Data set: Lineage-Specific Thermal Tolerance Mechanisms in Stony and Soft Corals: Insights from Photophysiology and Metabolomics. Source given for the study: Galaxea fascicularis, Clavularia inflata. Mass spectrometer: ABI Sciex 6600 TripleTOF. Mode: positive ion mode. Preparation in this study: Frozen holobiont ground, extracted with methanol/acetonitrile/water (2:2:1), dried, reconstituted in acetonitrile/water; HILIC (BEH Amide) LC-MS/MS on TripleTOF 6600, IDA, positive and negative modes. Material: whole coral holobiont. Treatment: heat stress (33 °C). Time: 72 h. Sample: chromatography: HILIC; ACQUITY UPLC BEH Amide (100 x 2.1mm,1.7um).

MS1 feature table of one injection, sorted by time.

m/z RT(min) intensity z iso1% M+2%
390.264 0.88 3.8e6 - - -
409.295 0.88 2.1e6 - - -
357.279 0.88 2.0e6 - - -
330.242 0.88 1.3e6 - - -
347.222 0.88 1.3e6 - - -
177.127 0.88 1.3e6 - - -
307.227 0.89 7.9e6 - - -
417.298 0.89 4.8e6 - - -
349.310 0.89 4.6e6 - - -
331.299 0.89 4.3e6 - - -
279.232 0.89 4.3e6 - - -
325.237 0.89 3.6e6 - - -
289.216 0.89 2.9e6 - - -
846.534 0.89 2.2e6 - - -
230.140 0.89 2.1e6 - - -
221.165 0.89 1.6e6 - - -
268.145 0.89 1.1e6 - - -
397.295 0.90 4.8e6 - - -
631.436 0.90 3.2e6 1 47 -
844.519 0.90 2.3e6 1 57 -
597.392 0.90 2.0e6 - - -
823.461 0.90 1.3e6 - - -
733.430 0.90 1.3e6 - - -
393.300 0.91 8.2e6 1 24 -
406.259 0.91 6.1e6 1 26 -
818.504 0.91 4.9e6 - - -
196.170 0.91 2.9e6 - - -
277.227 0.91 2.8e6 - - -
820.519 0.91 2.6e6 - - -
261.108 0.91 2.4e6 - - -
806.586 0.91 1.2e6 - - -
165.127 0.91 1.0e6 - - -
223.148 0.91 7.8e5 - - -
405.277 0.92 1.1e7 1 27 -
363.289 0.92 8.9e6 1 26 -
155.010 0.92 6.1e6 - - -
605.420 0.92 4.8e6 1 53 -
422.303 0.92 4.4e6 - - -
405.261 0.92 3.8e6 - - -
588.411 0.92 3.5e6 - - -
158.118 0.92 2.3e6 - - -
427.259 0.92 2.1e6 - - -
437.288 0.92 1.7e6 - - -
460.269 0.92 1.5e6 - - -
194.154 0.92 1.3e6 - - -
610.393 0.92 1.1e6 - - -
526.301 0.92 1.0e6 - - -
421.273 0.92 1.0e6 - - -
347.258 0.93 8.1e6 1 24 16
249.185 0.93 6.0e6 - - -
98.984 0.93 5.8e6 - - -
254.129 0.93 4.4e6 - - -
140.107 0.93 3.3e6 - - -
231.174 0.93 3.3e6 - - -
476.301 0.93 2.9e6 - - -
329.247 0.93 2.9e6 - - -
195.138 0.93 2.3e6 - - -
268.300 0.93 2.1e6 - - -
137.060 0.93 2.0e6 - - -
579.188 0.93 1.8e6 - - -
291.195 0.93 1.7e6 - - -
436.319 0.93 1.5e6 - - -
459.274 0.93 1.5e6 - - -
319.263 0.93 1.5e6 - - -
343.113 0.93 1.4e6 - - -
175.123 0.93 1.4e6 - - -
189.002 0.93 1.4e6 - - -
391.284 0.93 1.1e6 - - -
444.274 0.93 1.1e6 - - -
387.252 0.93 1.1e6 - - -
149.096 0.93 9.8e5 - - -
309.206 0.93 9.4e5 - - -
293.211 0.94 7.9e6 1 22 -
179.143 0.94 4.6e6 - - -
574.432 0.94 3.2e6 1 32 -
293.284 0.94 2.6e6 - - -
72.081 0.94 1.9e6 - - -
379.284 0.94 1.7e6 - - -
807.467 0.94 1.0e6 - - -
321.279 0.95 8.2e6 1 23 -
303.268 0.95 7.1e6 1 23 -
251.201 0.95 5.1e6 1 16 -
516.426 0.95 4.5e6 1 38 -
441.227 0.95 2.9e6 - - -
273.204 0.95 1.6e6 - - -
391.262 0.95 1.0e6 - - -
421.293 0.95 1.0e6 - - -
405.241 0.95 9.3e5 - - -
369.264 0.96 6.7e6 1 22 -
389.266 0.96 6.6e6 - - -
502.410 0.96 2.3e6 - - -
560.416 0.96 2.1e6 - - -
207.124 0.96 1.5e6 - - -
425.339 0.96 1.3e6 - - -
342.243 0.96 8.8e5 - - -
970.552 0.96 8.2e5 - - -
108.081 0.98 2.7e6 - - -
395.145 0.98 2.6e6 - - -
640.440 0.98 2.2e6 - - -
191.154 0.98 1.0e6 - - -
